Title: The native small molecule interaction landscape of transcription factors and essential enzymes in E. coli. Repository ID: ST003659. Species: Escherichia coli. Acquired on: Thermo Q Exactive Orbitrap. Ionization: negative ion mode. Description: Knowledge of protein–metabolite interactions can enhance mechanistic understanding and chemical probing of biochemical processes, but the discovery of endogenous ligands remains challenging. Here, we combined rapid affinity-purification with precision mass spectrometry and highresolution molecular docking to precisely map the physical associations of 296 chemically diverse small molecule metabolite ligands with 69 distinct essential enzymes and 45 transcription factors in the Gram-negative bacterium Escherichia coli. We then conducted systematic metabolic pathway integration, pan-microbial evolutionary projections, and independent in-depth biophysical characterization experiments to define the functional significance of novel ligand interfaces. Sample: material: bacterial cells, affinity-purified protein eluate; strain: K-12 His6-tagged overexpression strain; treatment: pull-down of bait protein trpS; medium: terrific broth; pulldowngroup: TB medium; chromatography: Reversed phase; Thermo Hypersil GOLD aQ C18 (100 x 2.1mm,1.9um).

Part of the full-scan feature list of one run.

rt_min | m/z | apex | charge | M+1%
1.03 | 245.925 | 4.0e5 | - | -
1.03 | 264.908 | 3.6e5 | - | -
1.03 | 182.988 | 3.4e5 | - | -
1.03 | 310.924 | 2.9e5 | - | -
1.03 | 311.897 | 2.9e5 | - | -
1.03 | 395.878 | 2.6e5 | - | -
1.03 | 376.895 | 2.6e5 | - | -
1.03 | 152.977 | 2.4e5 | - | -
1.03 | 220.918 | 2.1e5 | - | -
1.03 | 292.903 | 2.0e5 | - | -
1.03 | 289.914 | 2.0e5 | - | -
1.03 | 198.936 | 1.9e5 | - | -
1.03 | 313.912 | 1.7e5 | - | -
1.03 | 351.889 | 1.4e5 | - | -
1.03 | 330.880 | 1.3e5 | - | -
1.05 | 135.044 | 8.5e6 | 1 | 9
1.05 | 184.097 | 1.1e6 | 1 | 11
1.05 | 469.171 | 5.9e5 | 1 | 23
1.05 | 564.790 | 3.6e5 | - | -
1.05 | 140.107 | 3.2e5 | - | -
1.05 | 250.108 | 3.0e5 | - | -
1.05 | 489.139 | 2.5e5 | - | -
1.05 | 329.907 | 2.2e5 | - | -
1.05 | 449.202 | 2.0e5 | - | -
1.05 | 501.843 | 1.8e5 | - | -
1.05 | 192.077 | 1.7e5 | - | -
1.05 | 146.986 | 1.4e5 | - | -
1.07 | 143.106 | 1.1e6 | - | -
1.07 | 157.122 | 9.0e5 | - | -
1.07 | 280.960 | 7.2e5 | - | -
1.07 | 277.972 | 6.6e5 | - | -
1.07 | 317.964 | 6.4e5 | - | -
1.07 | 320.952 | 5.3e5 | - | -
1.07 | 167.019 | 4.0e5 | - | -
1.07 | 283.949 | 4.0e5 | - | -
1.07 | 293.175 | 3.5e5 | - | -
1.07 | 129.091 | 2.3e5 | - | -
1.07 | 169.031 | 2.0e5 | - | -
1.07 | 225.007 | 2.0e5 | - | -
1.07 | 451.923 | 1.9e5 | - | -
1.07 | 283.118 | 1.7e5 | - | -
1.09 | 252.965 | 3.1e6 | - | -
1.09 | 318.937 | 2.9e6 | - | -
1.09 | 358.929 | 2.9e6 | - | -
1.09 | 255.953 | 2.7e6 | - | -
1.09 | 424.901 | 2.4e6 | - | -
1.09 | 212.972 | 2.1e6 | - | -
1.09 | 321.925 | 2.0e6 | - | -
1.09 | 215.961 | 1.8e6 | - | -
1.09 | 464.893 | 1.8e6 | - | -
1.09 | 530.865 | 1.5e6 | - | -
1.09 | 533.854 | 1.0e6 | - | -
1.09 | 426.917 | 1.0e6 | - | -
1.09 | 171.138 | 9.5e5 | - | -
1.09 | 570.858 | 9.2e5 | - | -
1.09 | 107.007 | 9.0e5 | - | -
1.09 | 423.928 | 8.5e5 | - | -
1.09 | 324.914 | 8.0e5 | - | -
1.09 | 636.830 | 7.3e5 | - | -
1.09 | 218.949 | 7.0e5 | - | -
1.09 | 386.924 | 7.0e5 | - | -
1.09 | 258.942 | 6.9e5 | - | -
1.09 | 383.936 | 6.6e5 | - | -
1.09 | 639.818 | 6.5e5 | - | -
1.09 | 364.906 | 6.5e5 | - | -
1.09 | 492.888 | 5.9e5 | - | -
1.09 | 489.900 | 5.5e5 | - | -
1.09 | 679.811 | 5.3e5 | - | -
1.09 | 112.984 | 5.2e5 | - | -
1.09 | 676.822 | 5.0e5 | - | -
1.09 | 147.973 | 4.7e5 | - | -
1.09 | 269.969 | 4.6e5 | - | -
1.09 | 848.759 | 4.4e5 | - | -
1.09 | 851.747 | 4.2e5 | - | -
1.09 | 529.893 | 4.1e5 | - | -
1.09 | 532.881 | 4.0e5 | - | -
1.09 | 292.958 | 3.9e5 | - | -
1.09 | 429.905 | 3.8e5 | - | -
1.09 | 598.853 | 3.7e5 | - | -
1.09 | 536.842 | 3.5e5 | - | -
1.09 | 229.976 | 3.3e5 | - | -
1.09 | 242.947 | 3.3e5 | - | -
1.09 | 109.996 | 3.2e5 | - | -
1.09 | 595.864 | 2.8e5 | - | -
1.09 | 495.877 | 2.8e5 | - | -
1.09 | 389.913 | 2.7e5 | - | -
1.09 | 491.916 | 2.5e5 | - | -
1.09 | 682.799 | 2.4e5 | - | -
1.09 | 115.075 | 2.4e5 | - | -
1.09 | 323.941 | 2.3e5 | - | -
1.09 | 232.965 | 2.3e5 | - | -
1.09 | 638.846 | 2.2e5 | - | -
1.09 | 295.946 | 2.2e5 | - | -
1.09 | 272.958 | 1.9e5 | - | -
1.09 | 154.993 | 1.8e5 | - | -
1.09 | 704.818 | 1.8e5 | - | -
1.09 | 165.983 | 1.6e5 | - | -
1.09 | 337.920 | 1.3e5 | - | -
1.11 | 293.930 | 8.9e6 | 1 | 2
1.11 | 359.902 | 8.5e6 | 1 | 3
1.11 | 399.894 | 6.2e6 | - | -
1.11 | 227.958 | 6.0e6 | - | -
1.11 | 122.966 | 5.3e6 | - | -
1.11 | 187.965 | 5.0e6 | - | -
1.11 | 190.954 | 4.5e6 | 1 | 3
1.11 | 465.866 | 4.3e6 | 1 | 5
1.11 | 296.919 | 4.2e6 | 1 | 4
1.11 | 362.891 | 4.0e6 | 1 | 5
1.11 | 256.926 | 3.4e6 | 1 | 4
1.11 | 253.938 | 3.3e6 | - | -
1.11 | 505.858 | 3.3e6 | - | -
1.11 | 571.830 | 2.2e6 | - | -
1.11 | 361.918 | 2.2e6 | - | -
1.11 | 184.967 | 2.0e6 | - | -
1.11 | 427.889 | 1.9e6 | - | -
1.11 | 611.823 | 1.7e6 | - | -
1.11 | 166.956 | 1.7e6 | - | -
1.11 | 230.947 | 1.6e6 | - | -
1.11 | 508.847 | 1.5e6 | - | -
1.11 | 574.819 | 1.5e6 | - | -
1.11 | 877.706 | 1.4e6 | 1 | 37
1.11 | 1014.669 | 1.4e6 | 1 | 18
1.11 | 823.752 | 1.3e6 | - | -
1.11 | 646.789 | 1.3e6 | 1 | 17
1.11 | 467.882 | 1.2e6 | - | -
1.11 | 677.795 | 1.2e6 | - | -
1.11 | 699.772 | 1.2e6 | 1 | 21
1.11 | 717.788 | 1.1e6 | - | -
1.11 | 783.759 | 1.1e6 | - | -
1.11 | 752.753 | 1.1e6 | - | -
1.11 | 680.784 | 1.0e6 | - | -
1.11 | 176.975 | 1.0e6 | - | -
1.11 | 614.812 | 9.5e5 | - | -
1.11 | 204.970 | 9.0e5 | - | -
1.11 | 786.748 | 8.6e5 | - | -
1.11 | 1003.666 | 7.9e5 | - | -
1.11 | 998.675 | 7.7e5 | - | -
1.11 | 718.274 | 7.4e5 | - | -
1.11 | 168.972 | 7.4e5 | - | -
1.11 | 860.045 | 7.3e5 | - | -
1.11 | 310.934 | 7.2e5 | - | -
1.11 | 751.259 | 7.2e5 | 1 | 41
1.11 | 121.031 | 7.1e5 | - | -
1.11 | 573.847 | 6.9e5 | - | -
1.11 | 805.735 | 6.8e5 | - | -
1.11 | 150.961 | 6.6e5 | - | -
1.11 | 771.256 | 6.3e5 | - | -
1.11 | 398.922 | 6.0e5 | - | -
1.11 | 995.687 | 5.6e5 | - | -
1.11 | 270.942 | 5.4e5 | - | -
1.11 | 593.807 | 5.2e5 | - | -
1.11 | 698.277 | 5.2e5 | - | -
1.11 | 911.699 | 5.2e5 | - | -
1.11 | 889.722 | 5.2e5 | - | -
1.11 | 333.923 | 5.1e5 | - | -
1.11 | 745.783 | 4.9e5 | - | -
1.11 | 804.241 | 4.9e5 | 1 | 61
1.11 | 824.238 | 4.8e5 | - | -
1.11 | 966.009 | 4.8e5 | - | -
1.11 | 430.878 | 4.7e5 | - | -
1.11 | 732.091 | 4.5e5 | - | -
1.11 | 1144.631 | 4.4e5 | - | -
1.11 | 1098.653 | 4.3e5 | - | -
1.11 | 335.941 | 4.3e5 | - | -
1.11 | 742.794 | 4.0e5 | - | -
1.11 | 892.710 | 3.8e5 | - | -
1.11 | 1035.680 | 3.8e5 | - | -
1.11 | 964.683 | 3.7e5 | - | -
1.11 | 560.315 | 3.6e5 | - | -
1.11 | 785.253 | 3.5e5 | - | -
1.11 | 375.933 | 3.5e5 | - | -
1.11 | 910.206 | 3.5e5 | - | -
1.11 | 732.271 | 3.4e5 | - | -
1.11 | 896.037 | 3.4e5 | - | -
1.11 | 441.905 | 3.2e5 | - | -
1.11 | 470.871 | 3.2e5 | - | -
1.11 | 438.914 | 3.2e5 | - | -
1.11 | 706.778 | 3.1e5 | - | -
1.11 | 482.871 | 3.1e5 | - | -
1.11 | 267.951 | 3.1e5 | - | -
1.11 | 813.732 | 3.0e5 | - | -
1.11 | 730.776 | 3.0e5 | - | -
1.11 | 1082.658 | 3.0e5 | - | -
1.11 | 1017.665 | 2.9e5 | - | -
1.11 | 979.340 | 2.9e5 | - | -
1.11 | 1162.611 | 2.8e5 | - | -
1.11 | 1288.572 | 2.7e5 | - | -
1.11 | 271.949 | 2.7e5 | - | -
1.11 | 216.968 | 2.7e5 | - | -
1.11 | 930.203 | 2.7e5 | - | -
1.11 | 1141.643 | 2.6e5 | - | -
1.11 | 789.736 | 2.5e5 | 3 | 114
1.11 | 984.171 | 2.5e5 | 2 | 155
1.11 | 812.065 | 2.5e5 | - | -
1.11 | 817.397 | 2.5e5 | - | -
1.11 | 1016.170 | 2.5e5 | - | -
1.11 | 642.806 | 2.5e5 | - | -
1.11 | 767.736 | 2.4e5 | - | -
1.11 | 1354.546 | 2.3e5 | - | -
1.11 | 812.739 | 2.3e5 | - | -
1.11 | 244.962 | 2.3e5 | - | -
1.11 | 282.939 | 2.3e5 | - | -
1.11 | 741.761 | 2.2e5 | - | -
1.11 | 338.929 | 2.2e5 | - | -
1.11 | 1002.001 | 2.2e5 | - | -
1.11 | 378.921 | 2.1e5 | - | -
1.11 | 1104.636 | 2.1e5 | - | -
1.11 | 645.295 | 2.0e5 | - | -
1.11 | 1107.294 | 2.0e5 | - | -
1.11 | 675.769 | 2.0e5 | - | -
1.11 | 576.836 | 1.9e5 | - | -
1.11 | 931.022 | 1.9e5 | 3 | 193
1.11 | 127.000 | 1.9e5 | - | -
1.11 | 628.828 | 1.9e5 | - | -
1.11 | 886.725 | 1.9e5 | - | -
1.11 | 481.899 | 1.8e5 | - | -
1.11 | 401.910 | 1.8e5 | - | -
1.11 | 1155.948 | 1.8e5 | - | -
1.11 | 833.744 | 1.8e5 | - | -
1.11 | 302.931 | 1.7e5 | - | -
1.11 | 626.810 | 1.6e5 | - | -
1.11 | 942.707 | 1.6e5 | - | -
1.11 | 569.804 | 1.3e5 | - | -
1.13 | 334.896 | 1.5e7 | 1 | 4
1.13 | 612.796 | 9.0e6 | 1 | 13
1.13 | 824.724 | 7.3e6 | 1 | 16
1.13 | 718.760 | 6.2e6 | 1 | 24
1.13 | 930.688 | 5.0e6 | 1 | 17
1.13 | 546.824 | 4.9e6 | 1 | 7
1.13 | 665.778 | 3.6e6 | 1 | 34
1.13 | 685.774 | 3.4e6 | 1 | 10
1.13 | 632.792 | 3.2e6 | 1 | 8
1.13 | 652.788 | 2.8e6 | 1 | 14
1.13 | 402.883 | 2.6e6 | 1 | 6
1.13 | 559.813 | 2.5e6 | 1 | 35
1.13 | 738.756 | 2.5e6 | 1 | 12
1.13 | 1036.652 | 2.4e6 | 1 | 25
1.13 | 771.742 | 2.3e6 | 1 | 39
1.13 | 468.854 | 2.0e6 | - | -
1.13 | 791.738 | 2.0e6 | - | -
1.13 | 758.752 | 1.7e6 | 1 | 21
1.13 | 579.809 | 1.6e6 | 1 | 11
1.13 | 844.720 | 1.6e6 | 1 | 15
1.13 | 908.705 | 1.5e6 | - | -
1.13 | 897.702 | 1.4e6 | 1 | 18
1.13 | 802.740 | 1.3e6 | 1 | 19
1.13 | 480.852 | 1.3e6 | - | -
1.13 | 950.684 | 1.2e6 | 1 | 13
1.13 | 144.974 | 1.2e6 | - | -
1.13 | 983.670 | 8.9e5 | 1 | 44
1.13 | 970.678 | 8.7e5 | 1 | 22
1.13 | 1142.616 | 8.0e5 | - | -
1.13 | 864.715 | 7.9e5 | 1 | 26
1.13 | 1116.637 | 7.8e5 | - | -
1.13 | 789.403 | 7.1e5 | - | -
1.13 | 1089.634 | 6.8e5 | 1 | 49
1.13 | 754.081 | 6.7e5 | - | -
1.13 | 838.055 | 6.4e5 | - | -
1.13 | 1056.648 | 6.2e5 | - | -
1.13 | 526.827 | 6.2e5 | - | -
1.13 | 873.377 | 5.9e5 | - | -
1.13 | 368.383 | 5.9e5 | 2 | 51
1.13 | 613.297 | 5.8e5 | 1 | 29
1.13 | 686.275 | 5.8e5 | 2 | 56
1.13 | 666.279 | 5.7e5 | 1 | 51
1.13 | 895.366 | 5.6e5 | - | -
1.13 | 376.906 | 5.5e5 | - | -
1.13 | 719.261 | 5.5e5 | - | -
1.13 | 692.781 | 5.5e5 | - | -
1.13 | 707.769 | 5.4e5 | - | -
1.13 | 767.412 | 5.3e5 | - | -
1.13 | 683.438 | 4.9e5 | - | -
1.13 | 1248.579 | 4.8e5 | - | -
1.13 | 858.717 | 4.7e5 | - | -
1.13 | 944.019 | 4.3e5 | - | -
1.13 | 633.293 | 4.1e5 | 2 | 62
1.13 | 739.256 | 4.1e5 | 2 | 74
1.13 | 694.756 | 4.0e5 | 1 | 39
1.13 | 845.222 | 4.0e5 | 2 | 62
1.13 | 1001.331 | 3.9e5 | - | -
1.13 | 792.238 | 3.7e5 | - | -
1.13 | 1120.629 | 3.7e5 | - | -
1.13 | 416.899 | 3.6e5 | - | -
1.13 | 661.770 | 3.6e5 | - | -
1.13 | 1109.630 | 3.5e5 | - | -
1.13 | 878.208 | 3.5e5 | 2 | 153
1.13 | 825.225 | 3.5e5 | - | -
1.13 | 381.879 | 3.4e5 | - | -
1.13 | 588.793 | 3.4e5 | 1 | 43
1.13 | 590.814 | 3.3e5 | - | -
1.13 | 800.721 | 3.1e5 | - | -
1.13 | 1049.982 | 3.0e5 | - | -
1.13 | 128.979 | 2.8e5 | - | -
1.13 | 855.724 | 2.6e5 | - | -
1.13 | 230.935 | 2.6e5 | - | -
1.13 | 749.760 | 2.6e5 | - | -
1.13 | 860.380 | 2.5e5 | - | -
1.13 | 336.911 | 2.5e5 | - | -
1.13 | 803.069 | 2.5e5 | - | -
1.13 | 931.189 | 2.5e5 | - | -
1.13 | 873.705 | 2.5e5 | - | -
1.13 | 780.762 | 2.5e5 | - | -
1.13 | 1037.154 | 2.4e5 | - | -
1.13 | 1076.643 | 2.4e5 | - | -
1.13 | 825.059 | 2.4e5 | 3 | 185
1.13 | 522.863 | 2.4e5 | - | -
1.13 | 1215.594 | 2.3e5 | - | -
1.13 | 647.291 | 2.3e5 | 2 | 94
1.13 | 643.796 | 2.3e5 | - | -
1.13 | 820.716 | 2.3e5 | - | -
1.13 | 1070.645 | 2.2e5 | - | -
1.13 | 1004.168 | 2.2e5 | - | -
1.13 | 979.668 | 2.1e5 | - | -
1.13 | 700.273 | 2.0e5 | 2 | 132
1.13 | 163.962 | 2.0e5 | - | -
1.13 | 705.770 | 1.9e5 | - | -
1.13 | 822.053 | 1.9e5 | - | -
1.13 | 435.870 | 1.9e5 | - | -
1.13 | 728.751 | 1.9e5 | - | -
1.13 | 444.894 | 1.9e5 | - | -
1.13 | 910.708 | 1.9e5 | - | -
1.13 | 906.684 | 1.8e5 | - | -
1.13 | 992.687 | 1.8e5 | - | -
1.13 | 944.353 | 1.8e5 | 3 | 122
1.13 | 1222.599 | 1.8e5 | - | -
1.13 | 926.681 | 1.8e5 | - | -
1.13 | 1123.627 | 1.6e5 | - | -
1.13 | 877.219 | 1.5e5 | - | -
1.13 | 959.665 | 1.3e5 | - | -
1.15 | 400.867 | 1.9e7 | 1 | 5
1.15 | 268.924 | 8.7e6 | 1 | 3
1.15 | 440.860 | 6.4e6 | 1 | 6
1.15 | 367.881 | 6.4e6 | 1 | 5
1.15 | 294.903 | 5.5e6 | 1 | 4
1.15 | 506.831 | 5.1e6 | 1 | 7
1.15 | 347.885 | 5.0e6 | 1 | 3
1.15 | 312.914 | 1.6e6 | - | -
1.15 | 140.977 | 1.5e6 | - | -
1.15 | 453.849 | 1.1e6 | - | -
1.15 | 401.369 | 7.6e5 | - | -
1.15 | 641.775 | 5.5e5 | 1 | 29
1.15 | 348.387 | 4.8e5 | 2 | 33
1.15 | 696.776 | 4.2e5 | - | -
1.15 | 449.843 | 4.0e5 | - | -
1.15 | 747.739 | 4.0e5 | - | -
1.15 | 601.804 | 3.9e5 | - | -
1.15 | 555.806 | 3.8e5 | - | -
1.15 | 772.243 | 3.7e5 | 1 | 51
1.15 | 898.203 | 3.5e5 | 2 | 75
1.15 | 387.878 | 3.2e5 | - | -
1.15 | 714.752 | 3.2e5 | - | -
1.15 | 608.788 | 2.7e5 | - | -
1.15 | 917.697 | 2.5e5 | - | -
1.15 | 838.390 | 2.3e5 | - | -
1.15 | 853.703 | 2.3e5 | - | -
1.15 | 580.310 | 2.3e5 | 2 | 75
1.15 | 1071.974 | 2.2e5 | - | -
1.15 | 417.861 | 2.2e5 | - | -
1.15 | 630.784 | 2.1e5 | - | -
1.15 | 354.892 | 2.1e5 | - | -
1.15 | 683.771 | 2.1e5 | - | -
1.15 | 335.397 | 2.0e5 | - | -
1.15 | 1085.632 | 1.9e5 | - | -
1.15 | 408.883 | 1.6e5 | - | -
1.15 | 586.816 | 1.5e5 | - | -
1.15 | 776.716 | 1.4e5 | - | -
1.17 | 228.931 | 1.5e7 | - | -
1.17 | 188.938 | 3.8e6 | - | -
1.17 | 484.849 | 5.4e5 | - | -
1.17 | 314.899 | 5.0e5 | - | -
1.17 | 396.860 | 4.3e5 | - | -
1.17 | 988.645 | 3.3e5 | - | -
1.17 | 458.826 | 2.6e5 | - | -
1.17 | 674.798 | 2.4e5 | - | -
1.17 | 482.829 | 2.2e5 | - | -
1.17 | 286.890 | 2.1e5 | - | -
1.17 | 389.876 | 1.9e5 | - | -
1.17 | 604.782 | 1.9e5 | - | -
1.17 | 246.942 | 1.8e5 | - | -
1.17 | 769.769 | 1.6e5 | - | -
1.17 | 542.808 | 1.4e5 | - | -
1.19 | 670.754 | 3.5e5 | - | -
1.19 | 149.008 | 2.1e5 | - | -
1.19 | 125.899 | 2.0e5 | - | -
1.19 | 336.891 | 1.5e5 | - | -
1.21 | 206.949 | 1.5e6 | - | -
1.21 | 165.040 | 9.0e5 | - | -
1.21 | 237.931 | 1.5e5 | - | -
1.23 | 202.952 | 1.1e6 | - | -
1.23 | 376.864 | 3.5e5 | - | -
1.23 | 277.924 | 2.7e5 | - | -
1.23 | 304.900 | 2.5e5 | - | -
1.23 | 158.943 | 2.5e5 | - | -
1.23 | 171.959 | 2.1e5 | - | -
1.23 | 343.896 | 1.9e5 | - | -
1.23 | 392.854 | 1.4e5 | - | -
1.25 | 162.959 | 1.4e7 | - | -
1.25 | 229.934 | 4.3e5 | - | -
1.25 | 370.872 | 4.2e5 | - | -
1.25 | 436.844 | 4.0e5 | - | -
